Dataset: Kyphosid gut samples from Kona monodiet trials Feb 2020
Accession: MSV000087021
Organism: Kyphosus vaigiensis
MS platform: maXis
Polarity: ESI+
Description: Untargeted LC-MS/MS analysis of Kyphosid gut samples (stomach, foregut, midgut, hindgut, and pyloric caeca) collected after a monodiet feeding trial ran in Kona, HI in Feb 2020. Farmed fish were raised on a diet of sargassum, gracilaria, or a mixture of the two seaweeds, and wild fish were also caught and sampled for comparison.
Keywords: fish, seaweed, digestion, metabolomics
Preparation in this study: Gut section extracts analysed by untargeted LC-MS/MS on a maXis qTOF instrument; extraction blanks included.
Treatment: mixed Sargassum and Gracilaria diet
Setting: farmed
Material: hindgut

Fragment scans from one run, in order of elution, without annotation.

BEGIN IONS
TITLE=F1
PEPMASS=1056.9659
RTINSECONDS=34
977.016 100
978.016 32
1054.929 23
979.011 21
1056.953 19
814.962 17
974.980 15
304.994 14
830.934 9
832.965 8
958.993 7
856.967 7
431.025 6
938.003 6
735.001 6
286.980 6
695.013 5
815.966 5
938.996 5
857.967 5
940.990 5
980.012 4
320.965 4
975.994 4
886.978 4
836.941 4
686.886 4
936.996 4
816.965 4
833.959 3
831.930 3
713.027 3
670.914 3
854.923 3
END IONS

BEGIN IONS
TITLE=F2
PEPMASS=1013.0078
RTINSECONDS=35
226.953 100
158.965 50
184.950 27
90.977 24
191.078 13
242.925 13
662.731 9
268.974 8
144.987 7
714.777 7
656.781 7
604.788 6
286.985 6
672.789 6
520.800 5
588.792 5
604.719 5
646.810 5
END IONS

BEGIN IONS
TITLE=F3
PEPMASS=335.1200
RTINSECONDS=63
205.056 100
187.046 75
119.019 38
145.035 34
101.008 28
163.046 22
137.030 20
206.058 19
127.024 17
207.069 15
169.035 12
188.047 12
147.049 9
189.060 9
171.050 8
189.046 8
129.040 7
161.030 7
179.039 6
147.033 6
120.020 6
146.036 5
103.023 5
102.010 5
82.998 5
121.017 4
143.019 4
164.047 4
111.004 4
165.043 4
121.034 3
128.027 3
END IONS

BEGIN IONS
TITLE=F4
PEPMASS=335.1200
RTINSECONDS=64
205.057 100
187.046 64
119.019 38
145.034 36
101.008 30
163.046 26
206.058 17
137.029 14
127.024 14
188.048 11
207.061 10
189.059 8
129.040 8
179.041 7
161.029 7
147.050 7
171.050 7
169.036 7
121.018 6
103.024 5
120.021 4
208.073 3
82.997 3
138.031 3
85.014 3
164.049 3
146.038 3
143.018 3
END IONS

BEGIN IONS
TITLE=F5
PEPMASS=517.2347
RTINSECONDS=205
312.156 100
183.113 90
340.150 51
313.161 16
184.116 12
455.212 11
341.153 11
211.108 10
228.136 5
229.118 5
227.103 5
116.070 5
354.169 4
213.088 3
END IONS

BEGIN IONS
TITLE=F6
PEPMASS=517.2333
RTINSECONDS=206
183.113 100
312.156 75
340.150 40
184.115 12
313.160 11
211.108 10
455.214 7
341.153 6
227.104 5
116.071 4
354.167 3
228.136 3
END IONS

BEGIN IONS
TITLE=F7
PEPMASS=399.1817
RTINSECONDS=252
343.166 100
344.172 30
124.076 18
123.068 13
136.076 11
164.069 11
86.096 9
345.175 7
209.058 6
215.105 5
180.099 5
269.130 4
125.082 4
120.082 4
285.163 4
143.119 4
110.060 4
271.144 4
191.049 4
129.102 3
186.090 3
299.140 3
301.155 3
211.122 3
225.142 3
240.071 3
258.137 3
132.105 3
193.099 3
148.078 3
END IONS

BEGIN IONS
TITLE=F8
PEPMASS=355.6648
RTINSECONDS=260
343.167 100
124.075 57
344.173 47
125.084 41
123.068 22
122.060 21
136.074 21
110.060 20
211.124 19
345.179 16
86.096 16
180.102 13
94.064 13
270.133 10
164.072 10
353.155 10
299.139 9
269.131 8
126.090 8
257.128 8
96.079 7
166.085 7
196.098 7
172.088 7
210.116 7
108.046 6
285.159 6
329.155 6
255.113 5
325.156 5
129.104 5
224.108 5
285.124 5
286.132 5
252.135 5
END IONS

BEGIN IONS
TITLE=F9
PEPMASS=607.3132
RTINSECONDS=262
343.166 100
344.173 89
607.312 54
483.236 41
345.176 20
484.240 15
468.249 12
482.229 9
410.208 7
325.155 6
469.257 5
485.245 3
346.181 3
271.144 3
465.226 3
END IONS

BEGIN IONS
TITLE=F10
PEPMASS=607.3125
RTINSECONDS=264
343.166 100
344.174 98
607.313 52
483.237 42
345.177 25
484.242 17
468.250 11
410.210 9
482.228 8
469.254 7
217.138 6
325.153 6
271.144 4
299.114 4
245.132 3
465.222 3
END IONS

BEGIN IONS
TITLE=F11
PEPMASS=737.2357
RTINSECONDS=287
657.279 100
658.282 43
468.251 34
464.219 25
343.165 24
589.302 23
344.174 18
659.279 18
590.305 17
533.203 16
466.237 15
655.265 15
469.261 15
467.241 13
465.225 12
532.192 10
591.316 8
656.269 8
500.221 7
345.181 6
534.205 5
660.282 5
470.259 4
592.320 3
END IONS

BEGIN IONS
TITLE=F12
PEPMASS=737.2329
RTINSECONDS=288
657.276 100
343.166 41
468.250 39
658.279 38
464.218 29
589.304 29
466.233 26
590.305 26
344.174 25
465.223 24
469.254 22
467.239 21
533.202 19
655.262 19
659.279 13
591.309 9
656.265 9
500.223 7
532.196 6
345.178 6
592.313 6
660.274 6
450.204 5
180.101 4
333.060 4
201.124 4
440.212 3
303.169 3
451.210 3
END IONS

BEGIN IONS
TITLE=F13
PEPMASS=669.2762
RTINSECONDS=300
343.165 100
466.235 94
467.239 47
344.172 35
590.309 33
445.161 18
591.311 18
468.247 12
465.230 9
345.172 5
669.273 5
446.166 3
592.323 3
317.150 3
427.153 3
469.248 3
329.154 3
END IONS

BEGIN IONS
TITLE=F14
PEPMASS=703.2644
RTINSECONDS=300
344.173 100
343.165 53
703.265 39
468.250 31
345.177 21
500.224 12
579.188 12
469.251 8
466.234 5
580.192 5
467.241 4
303.172 4
563.293 3
END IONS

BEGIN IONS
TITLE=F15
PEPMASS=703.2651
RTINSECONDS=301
344.173 100
343.166 50
703.265 46
468.249 35
345.177 29
500.223 13
579.183 11
469.253 10
466.233 5
467.242 5
580.192 5
501.222 4
END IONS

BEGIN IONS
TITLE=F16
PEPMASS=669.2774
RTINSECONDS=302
343.166 100
466.232 66
445.160 52
344.172 38
467.236 34
590.309 25
446.167 15
468.242 12
427.154 10
345.178 8
465.225 8
591.318 8
301.160 8
319.131 7
180.105 7
317.152 6
535.255 6
653.279 6
548.206 5
303.172 5
329.147 5
517.239 5
347.157 5
301.118 4
651.255 4
411.178 4
120.079 4
END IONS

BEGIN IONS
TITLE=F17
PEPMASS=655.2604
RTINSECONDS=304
466.233 100
655.259 58
467.238 51
531.185 31
464.221 26
373.122 23
530.178 22
465.227 20
374.129 19
498.203 17
653.242 16
532.183 16
468.244 14
344.171 14
375.135 14
180.101 13
589.308 13
407.113 10
529.175 10
376.144 9
528.157 8
438.205 7
450.206 7
533.187 6
299.138 6
343.159 6
301.160 6
591.311 6
499.210 5
590.316 5
302.164 5
439.210 5
452.219 5
496.196 5
308.117 4
445.164 4
END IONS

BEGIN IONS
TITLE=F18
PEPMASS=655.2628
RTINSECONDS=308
466.234 100
655.261 52
467.238 51
531.187 28
530.177 27
373.122 19
375.135 15
468.242 14
498.206 13
343.169 13
532.193 12
465.227 12
439.211 10
374.132 10
438.206 9
166.086 9
180.102 8
464.218 8
533.191 8
344.171 7
534.204 6
589.301 6
450.202 5
407.111 5
302.162 5
289.157 5
345.176 4
299.139 4
591.293 4
357.180 4
652.232 4
529.165 4
304.176 3
333.121 3
301.160 3
361.123 3
END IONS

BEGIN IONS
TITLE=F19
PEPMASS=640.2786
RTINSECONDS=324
343.167 100
344.175 34
466.232 29
467.237 23
301.153 22
500.223 21
468.244 14
640.287 11
180.103 11
637.282 10
181.106 10
623.292 9
638.289 9
501.226 9
469.257 9
498.209 9
345.176 8
166.086 8
257.213 7
440.211 7
590.311 6
429.163 6
499.215 5
323.146 5
341.148 5
303.177 5
351.145 5
END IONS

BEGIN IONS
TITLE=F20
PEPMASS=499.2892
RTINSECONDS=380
499.288 100
184.076 9
377.306 9
236.151 8
311.262 7
155.010 5
437.196 5
END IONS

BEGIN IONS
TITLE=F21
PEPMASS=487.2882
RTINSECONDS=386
487.289 100
299.260 45
300.264 9
155.010 8
98.983 7
312.256 5
88.040 5
95.084 4
445.234 4
173.025 4
225.224 3
485.278 3
END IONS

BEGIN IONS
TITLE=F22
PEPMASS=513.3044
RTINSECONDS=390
513.304 100
325.273 4
261.223 4
149.131 2
203.056 2
121.103 2
185.044 1
184.076 1
END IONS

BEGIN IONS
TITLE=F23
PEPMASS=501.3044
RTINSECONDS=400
501.304 100
313.276 7
409.173 3
314.280 2
198.975 2
236.147 1
499.287 1
155.010 1
144.104 1
498.382 1
326.270 1
184.074 1
158.964 1
410.178 1
185.045 1
95.085 1
360.216 1
98.984 1
END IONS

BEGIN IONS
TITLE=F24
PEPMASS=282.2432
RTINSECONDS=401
264.234 100
110.060 27
236.239 20
265.235 17
109.052 9
124.076 5
96.044 4
222.224 3
152.105 3
END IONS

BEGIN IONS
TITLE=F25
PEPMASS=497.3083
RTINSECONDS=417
497.308 100
184.074 30
313.278 10
494.329 8
314.278 6
END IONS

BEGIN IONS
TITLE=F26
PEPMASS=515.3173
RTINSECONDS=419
515.319 100
423.188 12
198.975 10
513.302 6
155.012 3
327.286 3
173.021 2
216.989 2
513.258 2
424.190 2
195.001 1
374.224 1
185.044 1
END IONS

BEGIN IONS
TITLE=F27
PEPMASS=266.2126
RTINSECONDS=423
266.212 100
125.048 15
84.042 4
138.053 4
END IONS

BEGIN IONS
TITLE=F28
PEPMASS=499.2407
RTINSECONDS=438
407.193 100
198.976 69
325.274 24
499.243 20
408.198 17
199.977 8
124.936 8
184.073 7
409.211 6
297.090 5
END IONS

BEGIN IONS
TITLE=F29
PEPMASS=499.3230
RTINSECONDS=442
499.326 100
407.194 39
198.975 29
325.276 11
408.201 6
184.074 5
123.046 5
END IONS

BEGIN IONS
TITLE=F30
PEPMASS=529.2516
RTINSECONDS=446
437.206 100
198.975 85
529.253 33
438.209 24
341.305 13
155.009 5
216.985 5
199.978 5
439.213 4
527.330 3
END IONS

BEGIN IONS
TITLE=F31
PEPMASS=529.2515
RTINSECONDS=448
437.204 100
198.975 82
529.250 32
438.207 22
341.303 10
216.986 5
342.308 3
END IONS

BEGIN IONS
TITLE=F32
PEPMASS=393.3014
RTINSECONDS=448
393.302 100
375.292 28
376.293 9
98.984 8
155.011 6
165.092 5
331.302 2
END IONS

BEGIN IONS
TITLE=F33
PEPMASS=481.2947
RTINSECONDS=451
155.011 100
313.274 43
98.984 38
173.022 15
229.049 7
156.015 5
314.282 4
END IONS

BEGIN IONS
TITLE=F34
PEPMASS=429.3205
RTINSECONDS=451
429.318 100
313.273 13
164.920 6
165.092 6
195.003 5
END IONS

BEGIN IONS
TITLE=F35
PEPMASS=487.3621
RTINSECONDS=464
487.361 100
176.993 19
251.029 14
195.003 9
313.273 6
399.231 4
314.278 2
417.244 2
115.037 1
END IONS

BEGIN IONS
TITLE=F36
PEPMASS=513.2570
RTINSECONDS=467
198.974 100
421.210 85
513.256 30
422.212 15
199.980 6
339.288 5
423.221 4
124.939 4
216.985 4
END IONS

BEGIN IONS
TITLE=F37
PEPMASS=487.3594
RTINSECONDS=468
487.361 100
176.993 61
251.030 39
195.005 23
313.274 11
399.226 9
417.232 5
155.007 5
END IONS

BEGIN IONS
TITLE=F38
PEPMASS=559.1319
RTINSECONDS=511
559.130 100
557.283 8
465.229 6
END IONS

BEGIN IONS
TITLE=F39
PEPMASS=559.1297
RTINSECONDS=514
559.132 100
465.236 24
198.976 22
557.280 14
184.889 8
123.116 7
377.208 6
486.438 5
END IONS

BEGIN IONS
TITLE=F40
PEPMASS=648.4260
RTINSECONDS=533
648.425 100
410.234 22
411.228 6
184.890 5
284.815 4
END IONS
